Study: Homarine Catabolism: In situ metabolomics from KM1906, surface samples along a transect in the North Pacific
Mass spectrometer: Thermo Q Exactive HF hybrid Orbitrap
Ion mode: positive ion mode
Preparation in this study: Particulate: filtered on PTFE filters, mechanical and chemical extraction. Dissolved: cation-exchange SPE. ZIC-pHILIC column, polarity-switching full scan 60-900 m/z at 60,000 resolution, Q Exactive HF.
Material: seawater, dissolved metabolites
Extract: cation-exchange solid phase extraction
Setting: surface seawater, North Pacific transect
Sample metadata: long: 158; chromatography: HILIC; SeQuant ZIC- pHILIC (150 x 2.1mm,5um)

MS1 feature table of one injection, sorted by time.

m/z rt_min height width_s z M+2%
208.181 5.51 2.0e4 7 - -
187.126 5.53 4.3e4 12 - -
127.050 5.53 3.6e4 43 - -
116.053 5.53 2.8e4 6 - -
262.144 5.53 2.1e4 7 - -
104.037 5.53 1.9e4 22 - -
136.102 5.54 2.7e4 11 - -
126.075 5.54 1.9e4 93 - -
90.092 5.56 7.8e4 27 - -
139.058 5.56 3.9e4 33 - -
354.994 5.56 2.4e4 9 - -
183.161 5.56 2.3e4 9 - -
213.160 5.56 1.9e4 10 - -
313.996 5.57 4.9e4 147 - -
219.048 5.57 2.8e4 51 - -
112.087 5.57 2.6e4 38 - -
198.113 5.57 1.8e4 5 - -
200.133 5.59 4.4e4 28 - -
424.264 5.60 4.2e4 27 - -
391.961 5.60 2.6e4 12 - -
89.060 5.60 2.4e4 7 - -
218.211 5.60 1.9e4 5 - -
180.096 5.62 4.4e4 30 - -
105.045 5.62 4.2e4 25 - -
133.084 5.62 3.7e4 36 - -
144.087 5.62 2.7e4 33 - -
151.097 5.62 2.7e4 26 - -
225.135 5.62 2.4e4 80 - -
289.248 5.62 2.4e4 42 - -
199.054 5.62 1.8e4 9 - -
420.332 5.63 4.6e4 17 - -
234.185 5.63 3.8e4 131 - -
474.894 5.63 3.2e4 5 - -
174.113 5.63 2.7e4 7 - -
288.253 5.63 2.6e4 9 - -
227.289 5.63 2.3e4 11 - -
340.268 5.65 7.2e4 191 - -
119.061 5.65 5.3e4 29 - -
141.510 5.65 4.4e4 19 - -
140.640 5.65 4.3e4 25 - -
182.109 5.65 4.2e4 32 - -
227.284 5.65 3.8e4 30 - -
244.263 5.65 3.1e4 13 - -
156.991 5.65 2.5e4 6 - -
273.253 5.65 2.3e4 9 - -
117.111 5.65 1.7e4 23 - -
226.160 5.66 5.9e4 20 - -
343.296 5.66 5.6e4 84 - -
286.213 5.66 3.5e4 40 - -
536.166 5.66 3.2e4 23 - -
96.077 5.66 2.9e4 32 - -
193.095 5.66 2.3e4 6 - -
123.056 5.66 1.8e4 9 - -
680.481 5.68 3.2e4 32 - -
343.154 5.68 2.3e4 73 - -
436.343 5.71 5.8e4 35 - -
399.891 5.71 1.8e4 9 - -
138.066 5.72 4.1e4 36 - -
225.066 5.72 2.3e4 21 - -
131.162 5.74 3.8e4 39 - -
144.081 5.74 3.5e4 36 - -
198.128 5.74 2.9e4 53 - -
109.102 5.75 2.7e4 14 - -
181.015 5.75 2.1e4 6 - -
126.128 5.77 2.3e4 44 - -
202.180 5.79 2.3e4 87 - -
120.067 5.80 2.7e4 5 - -
84.058 5.80 2.7e4 12 - -
78.035 5.80 2.6e4 29 - -
110.060 5.80 1.7e4 21 - -
141.162 5.82 4.1e4 9 - -
289.249 5.82 3.2e4 41 - -
140.985 5.82 2.3e4 6 - -
71.069 5.82 2.2e4 94 - -
151.097 5.82 2.2e4 44 - -
208.170 5.82 2.2e4 9 - -
104.107 5.82 1.7e4 10 - -
243.207 5.83 2.5e4 23 - -
133.105 5.83 2.1e4 88 - -
114.067 5.85 2.4e4 25 - -
316.188 5.85 2.0e4 12 - -
108.045 5.85 2.0e4 41 - -
178.123 5.85 1.9e4 45 - -
160.133 5.86 1.6e4 5 - -
99.092 5.88 3.8e4 4 - -
371.327 5.88 1.9e4 66 - -
180.102 5.88 1.8e4 35 - -
84.058 5.89 2.9e4 7 - -
360.181 5.89 2.7e4 12 - -
382.130 5.89 1.8e4 20 - -
425.267 5.91 1.7e4 6 - -
181.015 5.91 1.7e4 6 - -
400.244 5.91 1.6e4 10 - -
195.027 5.92 7.3e4 30 - -
102.067 5.92 3.1e4 23 - -
246.243 5.92 2.5e4 6 - -
314.147 5.92 2.4e4 46 - -
126.055 5.92 2.2e4 9 - -
227.282 5.94 2.3e4 18 - -
129.102 5.94 2.2e4 87 - -
382.877 5.94 2.1e4 22 - -
242.223 5.94 1.9e4 19 - -
391.961 5.94 1.8e4 25 - -
398.374 5.94 1.8e4 21 - -
316.285 5.94 1.7e4 11 - -
318.300 5.94 1.6e4 46 - -
121.072 5.94 1.6e4 11 - -
197.154 5.94 1.5e4 10 - -
164.971 5.94 1.5e4 20 - -
208.170 5.97 2.1e4 15 - -
359.054 5.97 1.9e4 13 - -
358.234 5.97 1.8e4 48 - -
105.045 5.98 4.0e4 95 - -
155.118 5.98 2.7e4 15 - -
278.212 5.98 1.9e4 29 - -
88.096 5.98 1.9e4 30 - -
302.306 5.98 1.8e4 16 - -
149.014 5.98 1.6e4 19 - -
552.871 5.98 1.6e4 12 - -
316.188 5.98 1.5e4 12 - -
166.086 6.00 2.1e4 27 - -
200.128 6.00 1.5e4 22 - -
226.180 6.02 6.2e4 215 - -
428.276 6.02 2.0e4 52 - -
460.270 6.02 1.8e4 19 - -
85.051 6.02 1.8e4 22 - -
142.004 6.02 1.7e4 10 - -
65.027 6.02 1.5e4 34 - -
169.134 6.02 1.5e4 8 - -
73.040 6.02 1.5e4 16 - -
136.076 6.02 1.5e4 20 - -
212.165 6.03 1.8e4 62 - -
493.328 6.03 1.8e4 59 - -
399.251 6.03 1.6e4 17 - -
199.049 6.03 1.6e4 66 - -
156.102 6.03 1.5e4 13 - -
521.359 6.05 1.6e4 34 - -
117.111 6.06 2.1e4 87 - -
219.048 6.06 2.1e4 74 - -
312.229 6.06 2.0e4 75 - -
445.165 6.06 1.7e4 6 - -
126.055 6.08 3.2e4 12 - -
137.057 6.08 1.6e4 12 - -
127.125 6.09 2.1e4 30 - -
173.130 6.09 2.0e4 29 - -
165.139 6.09 2.0e4 68 - -
132.121 6.09 1.8e4 30 - -
288.253 6.09 1.7e4 25 - -
136.062 6.12 1.5e4 8 - -
105.034 6.14 1.6e4 16 - -
240.171 6.14 1.5e4 9 - -
381.384 6.15 1.5e4 8 - -
167.107 6.17 1.8e4 44 - -
447.347 6.17 1.7e4 16 - -
284.295 6.19 1.7e4 10 - -
141.983 6.19 1.6e4 60 - -
218.211 6.20 1.9e4 72 - -
89.060 6.20 1.9e4 73 - -
126.092 6.20 1.5e4 23 - -
278.203 6.20 1.5e4 10 - -
366.373 6.20 1.5e4 14 - -
68.050 6.22 2.1e4 101 - -
264.160 6.22 1.7e4 44 - -
272.150 6.22 1.6e4 19 - -
164.035 6.23 1.6e4 23 - -
230.175 6.23 1.6e4 42 - -
438.380 6.26 2.0e4 49 - -
178.986 6.28 3.7e4 87 - -
198.113 6.28 1.5e4 32 - -
352.047 6.31 1.6e4 27 - -
240.232 6.31 1.5e4 31 - -
262.238 6.33 1.8e4 48 - -
288.290 6.34 2.8e4 19 - -
180.952 6.34 1.6e4 16 - -
88.022 6.34 1.5e4 36 - -
259.123 6.37 2.5e4 35 - -
95.019 6.37 1.6e4 44 - -
163.050 6.39 3.8e4 35 - -
225.135 6.39 2.8e4 19 - -
227.282 6.40 1.7e4 23 - -
230.248 6.42 5.2e4 104 - -
193.134 6.42 2.8e4 47 - -
269.958 6.42 2.4e4 33 - -
113.079 6.42 1.5e4 10 - -
140.959 6.43 4.8e4 33 - -
132.121 6.45 1.7e4 36 - -
221.137 6.47 1.5e4 18 - -
126.055 6.48 2.2e4 10 - -
227.278 6.48 1.6e4 7 - -
137.046 6.50 2.8e4 29 - -
425.267 6.50 1.6e4 42 - -
145.986 6.50 1.5e4 20 - -
382.877 6.51 1.7e4 32 - -
225.033 6.54 3.6e4 22 - -
216.160 6.54 1.5e4 38 - -
246.243 6.56 1.7e4 19 - -
84.058 6.58 2.9e4 75 - -
97.065 6.58 1.7e4 64 - -
178.107 6.58 1.6e4 36 - -
171.088 6.58 1.6e4 15 - -
